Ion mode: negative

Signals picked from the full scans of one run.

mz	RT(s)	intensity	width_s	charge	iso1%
169.980	975	1.7e1	29	-	-
256.801	975	7.7e0	10	-	-
926.200	976	2.8e1	42	-	-
278.981	976	2.8e1	9	-	-
159.890	976	2.7e1	13	-	-
325.177	977	2.5e1	13	-	-
789.201	977	1.5e1	8	-	-
268.992	977	9.1e0	5	-	-
180.936	977	8.9e0	14	-	-
222.838	978	1.9e1	19	-	-
245.811	978	1.6e1	9	-	-
125.921	978	1.1e1	13	-	-
259.818	978	1.0e1	7	-	-
184.857	979	2.8e1	19	-	-
270.772	979	2.2e1	6	-	-
180.836	979	1.8e1	13	-	-
202.851	979	1.5e1	7	-	-
135.896	979	9.1e0	6	-	-
264.815	979	8.1e0	15	-	-
116.182	981	2.7e1	37	-	-
806.611	981	2.3e1	10	-	-
262.813	981	2.3e1	12	-	-
132.919	981	2.1e1	87	-	-
385.691	981	1.6e1	8	-	-
655.416	981	1.0e1	7	-	-
116.836	981	9.1e0	17	-	-
1003.207	981	8.1e0	6	-	-
282.776	981	6.8e0	8	-	-
198.856	982	2.6e1	9	-	-
169.876	982	1.1e1	8	-	-
218.820	983	3.0e1	14	-	-
339.193	983	1.0e1	9	-	-
176.844	984	1.8e1	10	-	-
381.700	984	1.7e1	6	-	-
235.808	984	1.1e1	10	-	-
667.510	984	8.1e0	10	-	-
116.725	985	9.2e0	8	-	-
220.818	986	1.3e1	5	-	-
1001.235	986	1.1e1	7	-	-
158.886	987	2.1e1	6	-	-
